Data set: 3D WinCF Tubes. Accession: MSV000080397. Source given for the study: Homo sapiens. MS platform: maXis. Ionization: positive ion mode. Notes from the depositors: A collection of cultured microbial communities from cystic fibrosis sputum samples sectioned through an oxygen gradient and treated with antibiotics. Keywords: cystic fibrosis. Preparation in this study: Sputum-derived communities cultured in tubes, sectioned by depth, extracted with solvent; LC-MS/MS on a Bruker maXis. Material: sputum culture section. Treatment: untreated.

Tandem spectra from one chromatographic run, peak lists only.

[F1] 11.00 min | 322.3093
    (322.308) 100
    (320.334) 7
    (320.167) 7
    (319.832) 9
    (282.145) 8
    (276.154) 8
    (265.121) 8
    (243.146) 5
    (239.112) 11
    (238.107) 14
    (237.105) 15
    (234.127) 9
    (234.100) 6
    (225.112) 10
    (222.180) 6
    (212.119) 12
    (208.168) 10
    (207.254) 10
    (191.059) 9
    (188.125) 10
    (165.100) 12
    (153.107) 6
    (145.900) 5
    (137.021) 8
    (110.056) 13
    (97.049) 12
    (96.036) 11

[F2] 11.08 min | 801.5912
    (801.583) 50
    (799.573) 29
    (797.597) 15
    (740.485) 18
    (704.570) 13
    (698.395) 14
    (667.539) 15
    (661.543) 18
    (630.378) 13
    (621.448) 16
    (618.465) 14
    (601.519) 14
    (599.502) 13
    (536.010) 12
    (517.311) 14
    (459.345) 16
    (455.334) 15
    (412.393) 17
    (354.711) 12
    (335.084) 20
    (295.031) 13
    (284.029) 13
    (283.992) 17
    (283.098) 14
    (262.187) 15
    (241.188) 13
    (216.183) 19
    (206.900) 16
    (184.071) 100
    (152.115) 19
    (151.089) 14
    (146.985) 12
    (135.073) 14
    (133.084) 18
    (115.960) 16
    (109.100) 20

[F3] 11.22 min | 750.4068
    (750.405) 13
    (748.628) 12
    (748.479) 15
    (747.606) 11
    (712.375) 27
    (711.498) 20
    (711.378) 71
    (710.964) 13
    (710.385) 39
    (709.377) 100
    (695.545) 14
    (659.520) 12
    (616.564) 11
    (615.492) 28
    (506.888) 14
    (495.409) 12
    (492.244) 12
    (439.229) 11
    (437.314) 13
    (351.261) 12
    (346.034) 14
    (319.228) 12
    (317.200) 15
    (295.134) 11
    (280.339) 11
    (265.270) 13
    (254.116) 11
    (253.068) 13
    (233.012) 12
    (218.921) 17
    (191.175) 13
    (190.003) 11
    (177.107) 13
    (146.980) 12
    (120.962) 11
    (117.086) 16

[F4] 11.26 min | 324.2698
    (324.268) 100
    (322.314) 7
    (317.220) 7
    (286.300) 5
    (268.148) 4
    (267.146) 4
    (266.023) 5
    (265.109) 6
    (238.131) 3
    (227.128) 6
    (218.914) 8
    (211.126) 4
    (196.117) 5
    (186.096) 5
    (175.088) 4
    (174.095) 5
    (168.086) 5
    (138.897) 4
    (126.031) 6
    (125.096) 8
    (122.088) 3
    (114.017) 6
    (113.017) 7
    (112.016) 23
    (104.001) 6
    (102.006) 6
    (100.015) 5
    (99.006) 7
    (97.054) 6
    (85.997) 5

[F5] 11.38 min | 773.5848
    (773.583) 97
    (771.672) 11
    (771.571) 32
    (770.560) 15
    (769.804) 12
    (758.572) 18
    (719.601) 11
    (705.454) 11
    (661.625) 13
    (647.024) 11
    (642.516) 19
    (641.503) 16
    (638.487) 12
    (627.494) 13
    (614.481) 11
    (607.612) 13
    (593.509) 12
    (575.487) 12
    (573.262) 13
    (528.021) 12
    (494.362) 13
    (492.342) 14
    (477.353) 12
    (467.376) 11
    (442.261) 13
    (437.255) 12
    (374.956) 12
    (367.339) 12
    (319.220) 14
    (291.181) 10
    (184.069) 100
    (166.095) 10
    (124.998) 11
    (117.086) 12
    (100.067) 12
    (86.089) 17

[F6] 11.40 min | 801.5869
    (801.579) 100
    (799.571) 41
    (798.588) 24
    (797.555) 35
    (783.554) 18
    (740.492) 24
    (738.490) 17
    (734.466) 20
    (703.515) 18
    (676.525) 20
    (630.477) 23
    (621.614) 19
    (615.495) 24
    (599.526) 17
    (543.430) 20
    (531.325) 18
    (527.337) 19
    (506.366) 21
    (494.783) 18
    (478.236) 19
    (475.268) 19
    (401.139) 17
    (353.203) 25
    (352.259) 18
    (313.229) 22
    (282.272) 18
    (254.290) 20
    (245.221) 20
    (226.953) 19
    (218.078) 18
    (184.070) 66
    (177.136) 26
    (177.109) 24
    (162.987) 21
    (141.123) 22
    (135.114) 30

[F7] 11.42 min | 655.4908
    (655.491) 100
    (641.456) 8
    (591.465) 8
    (590.546) 6
    (588.539) 8
    (552.472) 6
    (504.171) 7
    (502.543) 8
    (492.739) 6
    (450.330) 8
    (436.393) 7
    (421.420) 6
    (384.105) 9
    (380.362) 6
    (377.236) 6
    (373.248) 7
    (356.976) 9
    (339.294) 16
    (318.212) 7
    (317.211) 11
    (279.185) 7
    (278.276) 7
    (270.816) 9
    (263.250) 6
    (261.180) 8
    (245.056) 8
    (230.093) 6
    (208.140) 8
    (191.035) 10
    (162.997) 8
    (158.969) 8
    (151.106) 6
    (140.079) 8
    (118.102) 9
    (101.067) 7
    (96.087) 9

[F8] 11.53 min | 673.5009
    (673.498) 100
    (670.542) 47
    (670.410) 28
    (629.370) 65
    (605.484) 38
    (551.400) 30
    (535.285) 27
    (507.665) 31
    (498.352) 30
    (467.184) 33
    (407.265) 30
    (405.221) 27
    (400.318) 25
    (396.941) 35
    (393.258) 35
    (390.229) 27
    (389.236) 25
    (383.338) 41
    (382.236) 25
    (377.262) 26
    (359.209) 32
    (333.211) 27
    (308.256) 28
    (295.092) 39
    (282.188) 30
    (265.913) 33
    (222.975) 28
    (215.989) 30
    (195.130) 44
    (176.065) 38
    (175.096) 35
    (162.046) 27
    (153.032) 28
    (137.130) 26
    (107.081) 33
    (81.063) 43

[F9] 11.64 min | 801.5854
    (801.582) 90
    (799.566) 100
    (747.534) 15
    (745.470) 20
    (722.549) 14
    (658.448) 16
    (633.511) 16
    (627.443) 16
    (622.482) 13
    (545.903) 14
    (543.324) 23
    (539.259) 14
    (520.467) 14
    (517.369) 16
    (499.361) 15
    (489.349) 22
    (469.405) 18
    (445.345) 13
    (353.196) 14
    (337.263) 14
    (335.221) 13
    (333.203) 21
    (325.876) 13
    (313.272) 16
    (294.209) 13
    (265.257) 15
    (247.824) 16
    (235.092) 15
    (216.921) 15
    (205.105) 15
    (193.131) 15
    (184.074) 37
    (147.113) 15
    (133.086) 15
    (111.048) 13
    (93.061) 17

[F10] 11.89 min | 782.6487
    (780.550) 50
    (779.568) 17
    (778.555) 22
    (748.618) 18
    (747.610) 22
    (722.481) 19
    (721.489) 20
    (700.718) 19
    (598.489) 47
    (591.498) 24
    (578.516) 30
    (577.524) 57
    (575.500) 16
    (527.342) 17
    (510.394) 30
    (509.382) 74
    (494.355) 15
    (491.370) 28
    (483.363) 54
    (481.357) 18
    (468.368) 15
    (450.326) 16
    (315.157) 15
    (278.899) 15
    (265.248) 28
    (227.126) 79
    (219.136) 15
    (217.172) 15
    (189.104) 19
    (185.073) 20
    (184.070) 99
    (164.995) 15
    (154.048) 16
    (146.976) 100
    (95.082) 18
    (81.065) 15

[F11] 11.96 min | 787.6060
    (787.606) 100
    (785.590) 12
    (783.594) 5
    (599.507) 5
    (578.542) 3
    (577.502) 7
    (569.051) 4
    (568.340) 4
    (558.343) 4
    (536.438) 3
    (532.413) 3
    (532.372) 4
    (531.365) 6
    (505.349) 6
    (493.381) 3
    (491.372) 3
    (477.403) 3
    (468.390) 3
    (400.316) 3
    (319.232) 5
    (317.204) 4
    (265.244) 3
    (239.231) 3
    (228.131) 3
    (227.130) 4
    (225.082) 3
    (212.091) 5
    (211.090) 10
    (210.109) 5
    (198.077) 3
    (189.114) 3
    (184.070) 11
    (165.870) 3
    (164.001) 3
    (104.101) 4
    (85.097) 4

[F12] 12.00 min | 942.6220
    (942.620) 100
    (940.677) 16
    (939.692) 23
    (938.680) 13
    (937.665) 15
    (853.587) 12
    (810.505) 15
    (808.585) 18
    (787.619) 15
    (781.728) 15
    (781.561) 13
    (778.545) 14
    (777.498) 12
    (729.390) 18
    (685.370) 12
    (683.514) 14
    (660.356) 13
    (659.346) 17
    (597.499) 12
    (589.474) 15
    (579.536) 15
    (570.337) 17
    (516.389) 20
    (503.350) 12
    (487.269) 18
    (422.375) 13
    (325.238) 16
    (314.286) 23
    (306.950) 14
    (301.265) 14
    (294.943) 18
    (275.197) 18
    (166.085) 18
    (160.079) 18
    (133.096) 20
    (119.048) 23

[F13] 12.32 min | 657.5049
    (657.498) 100
    (655.591) 10
    (653.577) 14
    (612.476) 14
    (587.513) 14
    (587.466) 10
    (521.449) 12
    (519.263) 11
    (454.349) 8
    (376.243) 12
    (373.226) 11
    (355.226) 14
    (339.298) 11
    (322.231) 9
    (322.064) 11
    (320.859) 12
    (303.236) 15
    (302.863) 11
    (299.300) 11
    (291.191) 12
    (285.933) 13
    (270.193) 10
    (266.166) 11
    (252.868) 13
    (229.953) 11
    (226.946) 12
    (221.111) 12
    (200.949) 14
    (191.100) 12
    (177.109) 12
    (153.126) 10
    (149.089) 13
    (145.099) 15
    (117.088) 12
    (97.095) 11
    (79.916) 10

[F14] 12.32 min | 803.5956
    (803.599) 41
    (801.591) 100
    (800.602) 51
    (799.634) 16
    (799.586) 18
    (782.645) 19
    (782.590) 14
    (747.481) 20
    (743.584) 16
    (630.035) 13
    (621.593) 14
    (621.465) 14
    (603.586) 20
    (603.472) 30
    (594.976) 14
    (589.468) 14
    (561.439) 15
    (545.378) 21
    (517.358) 18
    (491.325) 15
    (467.419) 13
    (330.354) 14
    (305.991) 15
    (265.273) 13
    (264.268) 21
    (239.227) 16
    (232.905) 14
    (231.121) 14
    (230.137) 14
    (228.097) 13
    (225.105) 17
    (189.115) 19
    (184.071) 39
    (158.961) 13
    (138.102) 17
    (115.978) 14

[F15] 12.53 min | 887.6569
    (887.661) 100
    (883.639) 9
    (814.283) 10
    (775.447) 9
    (770.480) 9
    (767.557) 9
    (760.623) 14
    (760.482) 12
    (696.981) 9
    (591.497) 9
    (558.867) 10
    (511.292) 10
    (461.061) 9
    (407.362) 12
    (400.164) 13
    (390.901) 10
    (381.154) 10
    (351.971) 9
    (351.010) 10
    (339.288) 10
    (327.090) 10
    (326.099) 12
    (308.091) 9
    (307.079) 12
    (298.026) 10
    (280.086) 9
    (279.085) 12
    (277.209) 9
    (277.166) 11
    (261.071) 10
    (226.948) 11
    (219.065) 11
    (215.129) 9
    (203.071) 11
    (189.143) 8
    (183.844) 9

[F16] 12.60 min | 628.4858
    (562.520) 11
    (562.502) 12
    (561.502) 42
    (560.498) 100
    (313.273) 4

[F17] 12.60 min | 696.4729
    (694.630) 6
    (639.486) 5
    (603.551) 4
    (562.507) 13
    (561.502) 48
    (560.499) 100
    (560.333) 4
    (383.321) 5
    (200.141) 4
    (158.959) 5

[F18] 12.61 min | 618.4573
    (616.600) 8
    (616.550) 9
    (616.354) 6
    (615.587) 19
    (602.545) 7
    (578.968) 6
    (575.473) 6
    (564.548) 8
    (563.047) 9
    (562.503) 21
    (562.231) 7
    (561.499) 37
    (560.498) 100
    (548.473) 6
    (547.482) 7
    (527.354) 8
    (505.835) 10
    (467.368) 7
    (465.411) 7
    (362.074) 8
    (359.062) 8
    (354.784) 7
    (351.344) 12
    (343.099) 6
    (325.372) 14
    (316.887) 11
    (301.923) 9
    (288.005) 7
    (283.251) 9
    (245.064) 8
    (240.154) 10
    (217.148) 10
    (213.104) 7
    (176.063) 10
    (90.967) 10
    (76.956) 10

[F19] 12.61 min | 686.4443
    (684.579) 22
    (683.633) 10
    (683.557) 10
    (654.320) 10
    (642.551) 13
    (633.448) 13
    (611.533) 12
    (602.321) 10
    (567.489) 11
    (562.509) 12
    (561.578) 12
    (561.502) 43
    (561.435) 9
    (561.303) 11
    (560.498) 100
    (543.531) 10
    (511.407) 10
    (483.077) 10
    (465.338) 10
    (449.466) 19
    (430.873) 11
    (396.062) 9
    (362.255) 13
    (338.226) 13
    (336.361) 22
    (324.283) 12
    (300.936) 18
    (283.274) 12
    (282.281) 10
    (278.168) 15
    (255.222) 12
    (190.016) 10
    (185.132) 13
    (173.152) 9
    (133.083) 12
    (132.097) 12

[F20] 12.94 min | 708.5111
    (706.519) 12
    (706.382) 12
    (704.539) 11
    (669.446) 13
    (665.459) 22
    (664.457) 33
    (663.446) 100
    (638.083) 11
    (609.407) 11
    (608.395) 30
    (607.389) 82
    (555.959) 13
    (553.335) 17
    (552.332) 47
    (551.426) 17
    (551.332) 60
    (497.278) 23
    (496.265) 40
    (495.315) 13
    (495.266) 45
    (466.267) 14
    (440.208) 23
    (439.194) 19
    (409.174) 13
    (405.656) 16
    (384.148) 10
    (351.260) 15
    (326.957) 12
    (317.849) 16
    (316.192) 12
    (243.127) 10
    (198.856) 12
    (190.022) 13
    (184.070) 37
    (164.004) 11
    (137.058) 13

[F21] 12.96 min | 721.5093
    (721.507) 11
    (719.525) 9
    (717.707) 11
    (716.930) 8
    (693.985) 8
    (686.441) 9
    (685.789) 8
    (685.438) 100
    (681.474) 10
    (666.485) 27
    (664.480) 12
    (641.991) 9
    (607.389) 16
    (606.572) 8
    (585.491) 9
    (575.500) 8
    (551.330) 9
    (543.501) 10
    (543.335) 8
    (542.498) 18
    (495.268) 10
    (479.412) 10
    (451.973) 11
    (361.263) 12
    (313.283) 12
    (283.283) 11
    (280.030) 8
    (233.028) 8
    (212.093) 8
    (185.157) 8
    (185.119) 11
    (184.072) 16
    (174.138) 10
    (146.973) 12
    (133.097) 9
    (89.106) 9

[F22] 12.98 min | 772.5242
    (770.643) 11
    (770.551) 10
    (769.670) 10
    (769.623) 10
    (751.650) 10
    (747.465) 10
    (729.460) 10
    (718.533) 11
    (685.460) 11
    (615.362) 10
    (608.404) 10
    (606.513) 10
    (605.593) 14
    (599.469) 10
    (515.320) 12
    (496.293) 10
    (476.357) 10
    (448.443) 11
    (337.280) 12
    (298.013) 10
    (217.040) 12
    (196.035) 12
    (185.880) 10
    (184.072) 41
    (148.009) 12
    (114.096) 11
    (113.105) 10
    (113.064) 12
    (112.083) 21
    (111.109) 13
    (111.086) 57
    (111.057) 14
    (110.066) 100
    (109.069) 48
    (108.065) 14
    (90.973) 12

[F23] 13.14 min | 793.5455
    (789.571) 18
    (737.548) 14
    (735.457) 16
    (727.580) 23
    (726.560) 19
    (725.558) 74
    (667.497) 43
    (666.478) 100
    (613.471) 20
    (611.455) 21
    (597.483) 14
    (543.498) 14
    (542.488) 30
    (480.371) 14
    (479.428) 15
    (451.338) 14
    (352.027) 15
    (341.298) 14
    (333.168) 15
    (315.199) 13
    (313.271) 17
    (288.944) 13
    (266.255) 16
    (218.915) 14
    (196.137) 14
    (184.069) 16
    (182.220) 17
    (175.139) 13
    (164.005) 14
    (131.094) 14
    (130.088) 14
    (126.101) 16
    (87.085) 15
    (87.048) 13
    (86.087) 14
    (81.027) 13

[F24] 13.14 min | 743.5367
    (741.570) 13
    (719.485) 13
    (697.464) 16
    (680.496) 13
    (618.517) 15
    (604.536) 14
    (602.522) 74
    (601.522) 100
    (600.516) 19
    (599.491) 26
    (598.491) 26
    (578.535) 17
    (575.522) 14
    (542.485) 13
    (519.012) 13
    (485.331) 13
    (451.934) 13
    (440.346) 13
    (314.284) 16
    (308.292) 15
    (305.819) 17
    (282.282) 15
    (244.997) 13
    (203.119) 15
    (195.009) 16
    (191.161) 15
    (184.076) 18
    (177.107) 17
    (164.001) 21
    (155.006) 15
    (148.115) 14
    (145.989) 14
    (125.012) 14
    (123.112) 15
    (111.111) 13
    (81.070) 13

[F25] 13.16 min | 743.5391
    (741.559) 17
    (682.464) 19
    (604.516) 16
    (603.531) 18
    (602.520) 71
    (601.519) 100
    (600.501) 16
    (599.511) 37
    (598.483) 19
    (576.518) 15
    (543.199) 15
    (341.302) 24
    (339.286) 28
    (313.270) 16
    (305.245) 14
    (302.992) 15
    (285.014) 17
    (263.233) 24
    (226.946) 23
    (194.995) 16
    (186.121) 15
    (186.086) 16
    (185.071) 17
    (184.071) 35
    (181.079) 17
    (164.004) 48
    (161.127) 17
    (159.137) 17
    (146.980) 14
    (135.114) 15
    (123.112) 14
    (119.082) 16
    (111.112) 14
    (110.066) 16
    (95.079) 26
    (79.046) 21

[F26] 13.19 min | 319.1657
    (319.164) 100
    (304.142) 7
    (303.169) 8
    (302.135) 7
    (301.116) 9
    (295.096) 7
    (289.113) 9
    (282.112) 8
    (279.124) 8
    (278.135) 32
    (262.109) 8
    (261.119) 7
    (259.202) 9
    (241.095) 7
    (238.111) 16
    (237.115) 31
    (236.098) 34
    (228.236) 8
    (218.116) 7
    (215.106) 9
    (215.004) 9
    (214.116) 8
    (213.111) 44
    (212.104) 8
    (201.147) 8
    (198.108) 12
    (197.077) 7
    (184.886) 10
    (183.101) 7
    (177.115) 8
    (174.957) 7
    (149.063) 11
    (147.094) 7
    (121.084) 9
    (107.055) 12
    (82.941) 10

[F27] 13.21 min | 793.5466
    (790.542) 15
    (747.494) 15
    (736.465) 18
    (735.452) 36
    (727.569) 15
    (726.639) 22
    (726.559) 45
    (725.556) 100
    (668.527) 12
    (668.488) 21
    (667.485) 39
    (666.485) 63
    (650.525) 19
    (648.499) 14
    (611.470) 30
    (606.555) 13
    (605.561) 32
    (544.488) 17
    (543.500) 16
    (543.320) 12
    (542.490) 32
    (531.936) 13
    (487.090) 13
    (437.191) 13
    (352.910) 13
    (226.949) 14
    (216.927) 13
    (184.072) 26
    (164.006) 19
    (158.960) 24
    (146.979) 17
    (132.082) 11
    (130.092) 27
    (121.100) 12
    (111.080) 12
    (86.092) 13
